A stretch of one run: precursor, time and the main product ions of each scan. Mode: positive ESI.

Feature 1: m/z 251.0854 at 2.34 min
93.0713 (64), 103.0385 (58), 107.0487 (91), 107.0874 (64), 113.0598 (67), 113.0956 (70), 116.9807 (67), 120.0819 (85), 121.1000 (48), 131.0909 (100), 134.9978 (61), 149.0121 (79), 150.0655 (85), 161.0583 (76), 165.0660 (100), 166.0899 (67), 177.0056 (52), 182.9929 (88), 185.1312 (88), 193.0599 (94), 196.0712 (85), 197.0949 (67), 200.0007 (64), 201.0076 (82), 204.0774 (88), 205.0828 (70), 207.0942 (94), 223.0556 (70), 227.0703 (82), 234.1119 (91), 235.0975 (94), 249.0353 (85), 249.0826 (48), 249.1890 (55)

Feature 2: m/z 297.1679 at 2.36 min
103.0491 (6), 110.0425 (6), 111.0783 (5), 135.0467 (4), 137.0582 (4), 147.1210 (8), 148.0842 (6), 149.0596 (9), 150.0558 (6), 151.1122 (5), 167.0948 (5), 167.1421 (5), 173.0994 (7), 179.0731 (4), 181.0512 (11), 183.0520 (5), 183.0880 (6), 189.0878 (6), 191.1086 (4), 195.1037 (4), 203.0673 (5), 204.0869 (5), 217.1205 (4), 221.0757 (5), 224.0512 (4), 225.1325 (5), 245.1174 (10), 246.1196 (5), 254.1199 (4), 261.1483 (7), 265.1212 (4), 272.0939 (6), 279.1377 (4), 295.1286 (14), 295.1912 (5), 297.1666 (100)

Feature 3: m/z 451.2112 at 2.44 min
86.0337 (2), 119.0720 (2), 149.9518 (3), 152.0303 (2), 161.0931 (2), 163.0754 (3), 165.0867 (3), 185.0348 (2), 205.1532 (2), 207.0664 (4), 207.1026 (3), 209.0703 (2), 235.0930 (2), 255.0743 (2), 256.0853 (3), 264.0525 (3), 267.1541 (11), 274.0790 (2), 275.1010 (3), 275.1250 (4), 279.0833 (3), 279.1245 (6), 281.1086 (2), 285.0252 (2), 320.1648 (2), 327.1287 (2), 341.0218 (2), 372.1532 (2), 373.1589 (2), 391.1131 (3), 391.2056 (3), 393.2090 (7), 394.2143 (3), 396.2651 (3), 412.2155 (2), 451.2157 (100)

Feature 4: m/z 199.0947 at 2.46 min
110.0658 (5), 111.1157 (10), 112.9531 (7), 116.9610 (6), 119.0811 (5), 123.1166 (6), 123.9679 (7), 138.0665 (9), 146.0228 (6), 155.0722 (9), 165.0856 (6), 167.0782 (5), 169.0896 (9), 177.0493 (7), 180.0684 (5), 181.1209 (6), 183.0933 (4), 186.0725 (7), 186.0966 (10), 187.0710 (9), 188.0879 (6), 189.0025 (8), 192.0916 (5), 197.0535 (5), 199.0943 (100)

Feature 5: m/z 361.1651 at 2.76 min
148.0504 (23), 151.0746 (14), 151.0898 (15), 157.0651 (31), 163.0767 (15), 167.0715 (58), 168.0717 (11), 179.0689 (13), 181.0865 (100), 182.0877 (17), 187.0733 (11), 189.0903 (67), 190.0948 (20), 193.0894 (12), 207.1005 (37), 215.0700 (11), 223.0745 (12), 225.0874 (26), 227.1082 (11), 237.0956 (19), 251.0752 (14), 251.1007 (15), 270.0823 (13), 283.0854 (15), 283.1359 (13), 285.1123 (50), 296.1025 (13), 311.1289 (16), 312.1343 (13), 315.1256 (53), 317.1380 (42), 329.1325 (11), 331.1518 (20), 343.1592 (38), 344.1606 (22), 361.1680 (72)

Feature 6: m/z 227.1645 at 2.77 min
81.0694 (4), 85.0655 (3), 93.0684 (3), 95.0472 (3), 95.0854 (5), 99.0442 (8), 99.0778 (7), 107.0856 (6), 109.1008 (43), 110.1033 (6), 111.0801 (4), 119.0853 (7), 121.1007 (4), 123.0798 (18), 125.0951 (14), 127.0751 (4), 127.1118 (75), 129.0963 (6), 133.1004 (13), 135.0807 (4), 137.0942 (3), 139.1143 (3), 141.0878 (3), 149.1308 (11), 151.1101 (32), 153.0924 (3), 163.1463 (4), 167.1438 (14), 169.1223 (16), 173.1319 (11), 191.1019 (3), 191.1427 (25), 209.1214 (6), 209.1536 (100), 210.1568 (14), 227.1656 (52)

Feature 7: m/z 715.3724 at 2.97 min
172.0711 (3), 189.0522 (4), 197.1055 (4), 211.1694 (7), 217.0852 (5), 219.0078 (4), 235.1341 (3), 291.0524 (3), 295.1036 (4), 300.1401 (3), 317.0426 (3), 319.0716 (3), 323.1100 (4), 337.1867 (4), 343.1711 (4), 351.1852 (5), 352.1785 (4), 353.1984 (4), 362.1219 (3), 367.2130 (4), 383.2097 (4), 395.1993 (5), 413.7226 (5), 436.6718 (4), 440.2183 (4), 444.6774 (3), 456.0931 (4), 457.1396 (4), 475.1264 (3), 527.1920 (6), 547.1721 (4), 588.1926 (4), 594.7527 (4), 657.3618 (14), 658.3670 (5), 715.3748 (100)

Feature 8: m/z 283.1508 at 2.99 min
85.0630 (3), 101.0579 (4), 108.0525 (4), 109.0650 (6), 123.1158 (3), 126.1015 (3), 127.1042 (4), 133.0653 (9), 137.0206 (4), 146.0480 (4), 149.0712 (6), 149.0947 (3), 156.0128 (5), 159.0988 (5), 161.1311 (4), 168.1203 (3), 173.0978 (3), 176.1138 (5), 177.1019 (5), 184.0928 (4), 185.1171 (3), 187.1133 (5), 191.1028 (6), 192.8868 (3), 201.1870 (4), 206.0553 (4), 207.0831 (8), 231.1428 (3), 237.1447 (4), 253.1267 (5), 256.1226 (4), 264.1650 (7), 265.1714 (3), 266.1486 (4), 281.1424 (5), 283.1532 (100)

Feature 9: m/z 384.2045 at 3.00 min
89.0640 (5), 98.0603 (3), 113.0399 (3), 124.0872 (4), 135.0366 (4), 144.0768 (4), 151.0388 (4), 175.0398 (3), 181.0950 (3), 183.1097 (6), 188.1043 (5), 191.0710 (3), 200.0844 (3), 201.0479 (3), 207.0626 (4), 210.1113 (3), 217.0605 (3), 225.0659 (3), 235.0869 (6), 236.1229 (3), 245.0946 (3), 262.1681 (3), 263.0603 (4), 266.1295 (3), 267.1089 (3), 267.1431 (3), 284.1470 (3), 341.1583 (3), 349.1827 (3), 352.1290 (3), 359.1846 (3), 367.1556 (4), 370.2100 (3), 381.6940 (10), 382.1926 (12), 384.2061 (100)

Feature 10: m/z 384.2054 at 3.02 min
84.0531 (7), 105.0736 (10), 111.0451 (7), 119.0856 (10), 137.1271 (12), 144.0759 (7), 157.0406 (8), 169.0519 (7), 191.1419 (8), 199.1179 (10), 211.0931 (9), 212.0924 (10), 250.1562 (10), 251.0903 (9), 252.1025 (9), 260.1737 (7), 262.1057 (7), 275.0383 (8), 283.1606 (7), 285.1523 (12), 289.1553 (8), 290.0563 (9), 290.1277 (9), 300.1325 (10), 307.1469 (13), 307.2145 (8), 311.1699 (8), 341.2139 (9), 360.6704 (8), 365.1891 (21), 367.2563 (12), 369.1771 (10), 381.1907 (14), 382.2004 (15), 382.2451 (13), 384.2032 (100)

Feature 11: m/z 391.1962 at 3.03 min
79.0465 (7), 83.0503 (6), 99.0283 (6), 126.1052 (7), 137.0924 (6), 139.0959 (6), 147.1159 (5), 171.0581 (5), 173.0493 (6), 177.0915 (6), 180.0821 (7), 181.0604 (6), 181.0970 (6), 188.1006 (6), 197.0463 (5), 209.0884 (5), 209.1577 (7), 221.0765 (5), 227.1335 (6), 233.0857 (6), 262.1536 (6), 272.1299 (6), 273.1697 (6), 280.1523 (6), 308.1098 (11), 333.1728 (5), 345.1801 (6), 347.1831 (8), 355.2131 (6), 375.0468 (6), 375.1760 (5), 379.0364 (9), 388.6935 (6), 389.1663 (8), 389.2145 (6), 391.1952 (100)

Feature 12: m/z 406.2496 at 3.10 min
89.0584 (69), 109.0648 (3), 124.0793 (22), 129.0518 (3), 133.0351 (3), 133.0860 (100), 146.0914 (13), 151.0392 (5), 155.0981 (10), 158.0147 (4), 159.1013 (3), 161.0807 (3), 167.0683 (8), 168.1077 (4), 171.1153 (5), 174.0538 (3), 175.0998 (3), 177.1106 (24), 178.1144 (6), 181.0525 (5), 199.1259 (24), 200.1255 (4), 203.1242 (5), 221.1366 (12), 265.1667 (5), 273.1109 (4), 286.1713 (5), 300.1590 (3), 319.1542 (3), 328.0550 (3), 335.1781 (4), 361.2400 (3), 371.1607 (4), 389.2065 (3), 391.2320 (5), 406.2523 (16)

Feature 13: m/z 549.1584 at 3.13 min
133.0338 (2), 147.1185 (4), 165.0205 (5), 173.0933 (3), 181.0480 (4), 184.0717 (2), 207.1389 (3), 240.1540 (2), 253.0355 (3), 257.0707 (2), 267.1628 (4), 291.1411 (4), 293.1289 (3), 305.1347 (4), 305.1649 (3), 311.1996 (2), 328.1965 (2), 339.1787 (5), 351.2014 (3), 356.1229 (3), 360.9417 (3), 365.0674 (3), 369.1191 (4), 369.2110 (3), 372.3875 (2), 439.1612 (2), 457.2394 (2), 463.2266 (3), 495.2773 (2), 529.2532 (4), 530.2287 (3), 534.1434 (2), 546.2078 (2), 547.1788 (4), 547.2838 (2), 549.1551 (100)

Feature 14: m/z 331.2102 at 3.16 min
79.0490 (1), 99.0451 (2), 109.0629 (1), 125.0964 (2), 131.0464 (1), 133.0909 (1), 141.0816 (1), 143.0680 (1), 148.0577 (1), 163.0760 (1), 165.1263 (1), 167.1412 (1), 171.1093 (1), 177.0581 (1), 181.0063 (1), 183.0784 (1), 197.0828 (1), 205.1315 (2), 217.0722 (1), 217.1261 (1), 219.1217 (1), 219.1428 (1), 232.1251 (1), 237.1503 (1), 244.1108 (2), 250.1950 (1), 250.9702 (1), 252.0964 (1), 267.0870 (2), 275.2066 (1), 280.1974 (1), 299.1057 (1), 311.1844 (1), 313.1878 (1), 329.1959 (15), 331.2097 (100)

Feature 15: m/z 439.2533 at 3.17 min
80.0542 (11), 89.0580 (95), 102.0673 (14), 107.0862 (13), 133.0855 (64), 144.0775 (100), 155.0146 (10), 155.0994 (12), 159.0798 (13), 166.0918 (87), 173.0921 (17), 177.1113 (33), 178.1163 (12), 179.0612 (10), 179.1264 (16), 188.1030 (64), 190.0944 (15), 197.0288 (10), 199.1201 (21), 209.0801 (10), 219.1068 (11), 221.1351 (28), 253.1458 (12), 301.0947 (16), 311.1022 (11), 344.1337 (14), 356.6632 (11), 386.2039 (14), 407.2098 (11), 419.1683 (10), 419.2394 (12), 423.2126 (15), 423.2829 (12), 437.2197 (64), 437.2476 (84), 439.2567 (31)

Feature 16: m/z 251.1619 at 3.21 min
83.0488 (4), 95.0473 (3), 99.0064 (6), 113.0586 (11), 118.0879 (3), 123.0805 (5), 127.0761 (5), 131.0498 (3), 132.0878 (3), 147.1168 (5), 151.0742 (3), 155.0003 (5), 159.1303 (5), 164.0727 (4), 184.0769 (8), 193.0892 (5), 205.1606 (6), 207.0578 (3), 208.0989 (4), 209.0369 (5), 218.0782 (5), 225.0255 (5), 230.0381 (6), 233.1264 (5), 247.1271 (4), 248.1915 (5), 249.1531 (8), 251.1601 (100)

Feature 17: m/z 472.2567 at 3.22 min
90.0644 (3), 133.0859 (11), 139.0368 (2), 153.0881 (2), 164.1008 (2), 166.0902 (4), 169.0139 (2), 177.1101 (5), 188.1064 (4), 199.1199 (2), 210.1175 (2), 221.1330 (3), 243.1446 (2), 247.1405 (2), 249.1487 (2), 254.1503 (4), 259.1758 (2), 275.0781 (2), 276.0948 (2), 286.1333 (2), 298.1642 (2), 299.0707 (2), 342.2057 (2), 355.1852 (2), 359.1577 (2), 365.1465 (2), 384.2052 (2), 433.2432 (2), 457.2794 (2), 461.2625 (6), 469.1866 (2), 469.2514 (19), 469.7505 (10), 469.7885 (4), 470.2677 (7), 472.2589 (100)

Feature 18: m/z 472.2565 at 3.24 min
80.0580 (5), 89.0565 (8), 102.0687 (5), 109.1021 (5), 115.0525 (5), 133.0328 (4), 133.0876 (9), 139.1251 (5), 146.0406 (5), 147.0587 (4), 166.0899 (10), 177.1117 (11), 183.1174 (5), 188.0313 (5), 201.0616 (5), 210.1167 (8), 221.1379 (6), 223.1074 (5), 249.1444 (7), 254.1461 (7), 284.1577 (4), 309.1657 (7), 327.1110 (5), 337.1336 (6), 350.2103 (4), 367.1721 (5), 369.2649 (4), 421.2661 (5), 437.2008 (4), 461.2736 (9), 469.2475 (26), 469.2746 (20), 469.7466 (13), 470.2495 (5), 470.2846 (8), 472.2589 (100)

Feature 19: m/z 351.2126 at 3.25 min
99.0453 (1), 99.0794 (2), 121.0618 (2), 167.0983 (1), 173.0128 (2), 175.1212 (2), 179.0965 (1), 183.0495 (1), 183.0820 (2), 189.0622 (1), 192.1160 (1), 196.0815 (2), 197.0347 (2), 197.1563 (2), 199.0745 (2), 207.0998 (1), 210.0817 (1), 235.0921 (17), 236.1059 (3), 267.0207 (2), 276.0849 (1), 277.1039 (5), 279.1101 (2), 291.1037 (2), 293.1367 (4), 293.1754 (4), 315.1992 (2), 331.1897 (1), 333.1587 (2), 333.1970 (8), 334.1651 (2), 334.2013 (2), 349.1650 (9), 349.1994 (11), 349.6839 (2), 351.2128 (100)

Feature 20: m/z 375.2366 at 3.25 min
92.0242 (2), 92.0576 (3), 121.0592 (3), 123.0452 (3), 151.1023 (3), 153.0830 (2), 155.1053 (3), 169.0853 (3), 173.0412 (3), 175.1082 (3), 177.0920 (6), 193.1591 (3), 207.0718 (3), 217.1418 (5), 221.0384 (2), 221.0818 (3), 223.0680 (2), 229.0564 (3), 231.0416 (4), 242.1098 (3), 263.1215 (2), 263.1538 (3), 285.1092 (3), 292.0865 (3), 300.1072 (2), 304.1157 (3), 321.2223 (4), 327.1573 (4), 333.1805 (3), 339.2182 (4), 344.1391 (3), 359.2348 (3), 365.6862 (3), 373.1572 (3), 373.2167 (5), 375.2332 (100)

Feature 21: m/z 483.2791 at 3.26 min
87.0429 (10), 89.0588 (100), 111.0788 (7), 121.0991 (6), 131.0607 (6), 133.0836 (74), 139.0720 (8), 144.0774 (37), 146.0942 (15), 166.0909 (43), 168.1012 (6), 177.1131 (24), 188.1042 (59), 199.0956 (6), 199.1225 (9), 210.1170 (25), 221.1380 (16), 232.1291 (28), 243.1505 (7), 249.1445 (9), 268.1765 (6), 279.1433 (7), 283.1782 (10), 286.0299 (6), 292.0793 (7), 294.1446 (7), 325.1624 (6), 347.1615 (6), 369.6900 (7), 463.2277 (6), 480.2543 (7), 480.7957 (6), 481.2380 (23), 481.2751 (19)

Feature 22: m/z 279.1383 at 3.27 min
107.0477 (10), 115.0518 (5), 119.0787 (4), 123.0415 (5), 126.0577 (6), 129.0679 (7), 132.0637 (4), 133.0678 (4), 145.0494 (6), 150.0228 (3), 163.0884 (3), 181.0718 (5), 187.0630 (4), 191.0845 (4), 194.0715 (3), 194.0885 (5), 199.0759 (8), 208.8111 (5), 211.0766 (48), 212.0781 (12), 213.0936 (6), 222.1010 (4), 225.0922 (21), 226.0437 (3), 226.0936 (6), 227.1540 (4), 232.1719 (38), 237.0945 (21), 238.0977 (10), 251.1055 (6), 251.1444 (3), 261.1332 (4), 261.1936 (3), 263.1542 (3), 277.1057 (6), 279.1394 (100)

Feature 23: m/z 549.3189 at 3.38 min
83.0487 (15), 89.0588 (100), 97.0635 (18), 133.0850 (82), 134.0914 (28), 143.0753 (16), 144.0757 (94), 166.0891 (29), 177.1115 (54), 188.1055 (48), 199.1303 (25), 209.0785 (20), 210.1156 (39), 216.1145 (15), 220.0397 (14), 221.1368 (20), 229.0723 (23), 232.1300 (53), 254.1426 (18), 267.0769 (17), 276.1570 (18), 325.1985 (16), 327.1911 (14), 337.1562 (17), 357.1709 (17), 367.1995 (19), 434.2374 (14), 435.1988 (18), 453.2464 (18), 493.2949 (17), 546.2903 (13), 546.3367 (18), 547.2898 (32), 549.3208 (32)

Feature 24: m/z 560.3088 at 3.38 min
108.0736 (1), 128.0282 (2), 137.0615 (2), 144.0707 (2), 151.0376 (2), 165.1244 (1), 166.0936 (2), 167.0653 (2), 167.1351 (2), 177.1146 (2), 188.1106 (2), 212.1671 (1), 221.1453 (2), 232.1237 (1), 233.0792 (2), 254.1496 (4), 261.1067 (2), 263.1350 (2), 276.1595 (2), 277.0939 (2), 298.1681 (2), 313.1891 (2), 344.1389 (1), 388.6501 (1), 471.6761 (1), 489.2474 (2), 489.3569 (2), 535.2962 (1), 549.3140 (4), 549.8212 (1), 550.8295 (2), 557.3047 (4), 557.8030 (4), 558.2987 (4), 558.3447 (6), 560.3092 (100)

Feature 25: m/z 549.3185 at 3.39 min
87.0458 (24), 89.0576 (68), 133.0840 (85), 144.0746 (29), 166.0892 (100), 175.0961 (25), 177.1140 (70), 181.0484 (31), 188.1031 (67), 210.1181 (87), 223.1134 (22), 232.1271 (61), 237.1513 (29), 238.9061 (23), 253.0337 (22), 254.1418 (43), 259.0925 (23), 259.1259 (27), 265.0738 (25), 276.1543 (30), 290.1490 (23), 291.1098 (25), 295.1519 (27), 295.6902 (27), 325.1588 (29), 334.0832 (27), 365.2044 (26), 369.1416 (29), 370.1522 (26), 518.3223 (22), 533.3174 (23), 535.3082 (23), 538.8398 (22), 547.2069 (45), 547.2628 (33), 547.3019 (28)

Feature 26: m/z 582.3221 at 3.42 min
89.0580 (4), 107.0897 (2), 133.0823 (6), 154.0482 (2), 177.1096 (3), 184.0726 (7), 185.1037 (2), 191.0964 (2), 199.0660 (2), 202.1242 (2), 209.0844 (3), 210.0955 (2), 210.1156 (3), 232.1287 (4), 251.0812 (2), 253.1102 (2), 271.1275 (2), 284.1067 (2), 284.1413 (3), 335.1906 (3), 339.1234 (3), 340.1357 (4), 353.1956 (2), 361.1656 (2), 385.1757 (2), 465.2625 (2), 523.2487 (2), 527.3021 (2), 557.8155 (2), 571.3253 (7), 571.8302 (7), 579.3101 (9), 579.8185 (6), 580.2974 (4), 580.3444 (8), 582.3231 (100)

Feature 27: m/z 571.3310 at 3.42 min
87.0426 (14), 89.0607 (27), 116.0801 (6), 124.9968 (8), 133.0838 (57), 134.0850 (6), 144.0743 (21), 155.1066 (8), 163.0800 (7), 163.1102 (8), 166.0889 (21), 175.0914 (8), 177.1108 (33), 183.1045 (7), 184.0369 (7), 184.0722 (100), 188.1076 (22), 199.1287 (7), 202.1059 (7), 210.1123 (13), 213.1098 (6), 227.1622 (6), 232.1278 (10), 254.1449 (22), 261.0329 (7), 267.1566 (7), 276.1539 (7), 281.1310 (7), 299.1090 (9), 341.1313 (7), 344.2642 (7), 399.1363 (7), 567.8195 (14), 568.2734 (15), 568.3168 (17), 569.3271 (37)

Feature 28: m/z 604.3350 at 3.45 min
89.0597 (3), 133.0843 (9), 143.1057 (2), 166.0935 (4), 177.1066 (4), 188.1026 (3), 199.1273 (2), 207.0603 (2), 210.1153 (2), 213.0546 (2), 232.1259 (3), 233.0680 (2), 267.1213 (2), 283.1692 (3), 298.1709 (2), 307.1495 (2), 317.1051 (3), 320.1850 (2), 349.1947 (3), 351.1839 (2), 351.2155 (2), 352.2143 (2), 357.1404 (2), 363.1789 (2), 401.1906 (2), 521.2719 (2), 557.3135 (2), 571.3568 (2), 593.3381 (11), 593.8569 (4), 600.7996 (2), 601.3248 (12), 601.3891 (2), 601.8582 (8), 602.3419 (2), 604.3356 (100)

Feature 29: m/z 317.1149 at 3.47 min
98.9776 (13), 107.0498 (98), 108.0499 (13), 116.0446 (15), 137.0621 (9), 143.0004 (12), 149.0278 (10), 150.0682 (12), 156.1410 (13), 158.9965 (10), 171.0797 (9), 177.0155 (14), 178.0579 (8), 185.0347 (16), 188.8660 (9), 201.0066 (21), 201.0575 (11), 219.0095 (11), 229.0557 (20), 231.0654 (14), 247.0683 (13), 249.0261 (14), 249.0836 (9), 251.0966 (13), 252.1458 (9), 253.1563 (9), 260.0931 (15), 267.0381 (26), 274.0875 (10), 281.1677 (12), 283.1721 (22), 291.0404 (43), 308.0784 (9), 309.0526 (45), 315.1790 (44), 317.1172 (100)

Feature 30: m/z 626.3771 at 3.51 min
80.0543 (3), 87.0440 (3), 89.0605 (3), 102.0690 (5), 133.0845 (14), 167.0733 (2), 177.1092 (5), 184.0691 (3), 199.1242 (6), 212.9139 (2), 221.1368 (11), 243.1498 (3), 243.9409 (3), 245.9396 (3), 246.9219 (2), 247.9293 (3), 265.1678 (4), 265.9449 (3), 269.9361 (2), 287.9498 (3), 290.9311 (3), 311.9539 (4), 331.9565 (2), 371.9697 (2), 394.9710 (3), 413.9821 (2), 476.9996 (4), 478.9961 (3), 540.0048 (2), 541.0124 (6), 622.0289 (5), 623.0306 (100), 623.2870 (3), 623.3377 (6), 624.0353 (28), 624.3547 (3)

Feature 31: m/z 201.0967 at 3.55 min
86.0310 (12), 95.0526 (9), 95.0863 (15), 99.0873 (8), 100.0829 (8), 111.0102 (7), 113.0987 (6), 123.0815 (6), 123.1182 (7), 126.0542 (8), 133.0453 (12), 137.0975 (21), 141.0629 (10), 142.0577 (9), 142.0935 (10), 143.0537 (7), 153.1291 (7), 154.1416 (10), 155.1035 (27), 158.0806 (8), 159.1495 (8), 165.0999 (9), 168.0788 (9), 174.0570 (9), 174.0904 (6), 177.0345 (8), 180.0828 (10), 184.1426 (6), 187.0829 (12), 197.0300 (6), 201.0961 (100)

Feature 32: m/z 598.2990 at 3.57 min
83.0496 (2), 125.0015 (2), 125.0953 (2), 184.0734 (100), 185.0772 (8), 190.1271 (3), 223.0962 (2), 225.1100 (3), 321.6701 (2), 415.2091 (2), 423.2324 (3), 425.2324 (2), 481.2704 (5), 494.8611 (2), 504.7004 (2), 540.2298 (2), 581.1661 (3), 595.2350 (3), 595.3516 (16), 596.3494 (11), 598.2992 (91)

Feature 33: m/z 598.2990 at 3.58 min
86.0949 (4), 124.9997 (5), 135.0834 (3), 141.1368 (3), 145.0526 (3), 149.0597 (3), 184.0728 (100), 186.0744 (3), 197.1151 (4), 209.0546 (3), 221.1618 (3), 237.0780 (3), 255.1139 (3), 311.2210 (3), 319.1646 (4), 321.1725 (3), 325.1039 (4), 335.1764 (3), 354.1141 (3), 356.1233 (3), 365.1865 (4), 381.2206 (4), 407.1851 (3), 418.1510 (3), 429.2105 (4), 460.2206 (3), 487.6862 (4), 539.3246 (5), 560.3224 (3), 577.3524 (3), 595.2672 (7), 595.3415 (23), 596.2882 (5), 596.3456 (4), 596.4268 (3), 598.2957 (68)

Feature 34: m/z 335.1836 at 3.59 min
94.0733 (2), 103.0941 (2), 107.0497 (3), 123.0483 (2), 125.0971 (2), 130.0498 (2), 152.0435 (2), 163.1101 (4), 169.1168 (2), 171.1182 (2), 174.0450 (2), 176.9971 (2), 179.0607 (2), 181.0977 (2), 184.1222 (2), 186.0630 (2), 193.0988 (4), 203.0554 (2), 212.1063 (2), 215.1278 (2), 231.1799 (3), 233.1158 (2), 239.1110 (3), 250.0947 (2), 253.0703 (2), 256.0722 (2), 259.0376 (2), 281.0528 (2), 284.1523 (2), 307.1420 (2), 327.1923 (3), 332.9772 (2), 333.1212 (2), 333.1608 (3), 333.1975 (5), 335.1825 (100)

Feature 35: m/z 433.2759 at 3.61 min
113.0531 (5), 127.0774 (2), 154.0938 (2), 155.0949 (3), 176.1186 (2), 183.0707 (2), 185.0799 (3), 185.1123 (2), 186.0616 (2), 205.0873 (4), 206.0696 (2), 223.1285 (5), 237.1071 (4), 245.1339 (3), 249.1325 (2), 277.1482 (2), 278.1086 (2), 282.0766 (3), 285.1013 (2), 286.1506 (2), 287.1475 (5), 316.6851 (2), 323.0828 (2), 342.1475 (3), 369.1521 (3), 375.1923 (4), 375.2209 (3), 377.2113 (5), 383.1476 (3), 405.8711 (2), 415.2296 (3), 417.2457 (2), 425.1955 (2), 431.2171 (10), 431.2527 (6), 433.2767 (100)

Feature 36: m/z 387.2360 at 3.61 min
81.0856 (6), 97.0626 (6), 101.0573 (5), 126.0484 (4), 127.0761 (4), 129.0538 (4), 137.0585 (4), 139.1150 (4), 151.1066 (6), 152.1063 (4), 155.0985 (4), 163.0804 (5), 165.0772 (4), 165.1278 (9), 171.0883 (4), 177.1286 (6), 213.1195 (4), 214.0952 (4), 215.0916 (4), 222.1559 (4), 235.0751 (4), 239.1597 (4), 246.0955 (4), 287.1589 (5), 291.1429 (4), 301.0715 (5), 315.1290 (5), 344.1362 (4), 351.2279 (7), 352.2452 (5), 356.6626 (4), 357.1550 (4), 367.2710 (4), 380.6767 (4), 385.1778 (5), 387.2345 (100)

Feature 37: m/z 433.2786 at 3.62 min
81.0686 (1), 86.0943 (1), 116.0731 (2), 123.0800 (2), 127.0290 (2), 150.0544 (2), 151.0763 (3), 167.1473 (1), 173.0639 (2), 191.1114 (2), 197.0810 (2), 200.0632 (2), 225.1274 (1), 227.1275 (2), 235.1336 (2), 245.1354 (2), 251.1544 (1), 263.1226 (2), 276.1432 (1), 283.2216 (1), 295.1562 (1), 327.2052 (2), 333.0901 (2), 372.1277 (2), 373.1993 (1), 377.1703 (2), 397.2040 (2), 399.2347 (3), 413.2208 (3), 415.2330 (2), 417.2242 (2), 417.2662 (2), 425.1354 (1), 430.2114 (3), 431.2247 (7), 433.2762 (100)

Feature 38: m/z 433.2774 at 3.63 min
107.0761 (2), 125.0966 (2), 139.1112 (2), 153.0969 (2), 174.0733 (2), 179.1104 (2), 187.0997 (3), 203.0803 (2), 207.0737 (2), 215.1110 (2), 223.1529 (2), 231.1216 (2), 239.1450 (2), 245.1338 (2), 269.0862 (2), 269.1056 (2), 273.1312 (2), 289.1191 (2), 289.1662 (2), 307.1814 (3), 309.1582 (2), 319.1850 (2), 320.1409 (2), 333.1329 (2), 343.2169 (3), 345.1659 (3), 397.2590 (3), 413.2263 (3), 414.2028 (2), 417.2604 (2), 419.2342 (2), 424.1849 (2), 431.1877 (5), 431.2112 (5), 431.2646 (6), 433.2771 (100)

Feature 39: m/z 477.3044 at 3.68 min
81.0330 (4), 97.0623 (4), 111.0821 (4), 125.0967 (4), 141.0899 (4), 167.1069 (4), 177.1065 (4), 179.0387 (4), 184.0693 (4), 187.1105 (4), 187.1426 (4), 189.1312 (4), 198.0780 (4), 218.1093 (5), 227.1121 (4), 237.1068 (4), 246.0813 (4), 249.1408 (4), 251.1602 (11), 265.1027 (4), 267.1630 (5), 270.2465 (4), 284.2115 (4), 285.1876 (4), 297.1425 (4), 310.1820 (5), 333.1652 (4), 351.0305 (4), 377.6644 (4), 394.2542 (4), 431.7231 (4), 446.2008 (4), 457.2533 (4), 474.2419 (4), 475.2539 (16), 477.3033 (100)

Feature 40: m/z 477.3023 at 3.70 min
99.0434 (4), 119.0872 (6), 129.0553 (4), 145.1012 (6), 165.0860 (11), 179.1008 (4), 201.1292 (4), 216.0772 (6), 223.0910 (6), 227.1264 (4), 247.1366 (5), 247.1700 (4), 250.1451 (6), 251.1618 (35), 252.0968 (5), 252.1617 (9), 255.0876 (4), 256.9831 (5), 265.1358 (4), 288.1840 (5), 311.1174 (5), 321.1762 (4), 349.1280 (4), 376.0404 (5), 377.1870 (4), 391.2669 (4), 399.2002 (5), 423.2389 (4), 443.1904 (4), 459.2088 (4), 459.3099 (5), 461.2013 (5), 461.2516 (6), 475.2368 (16), 475.2621 (14), 477.3032 (100)
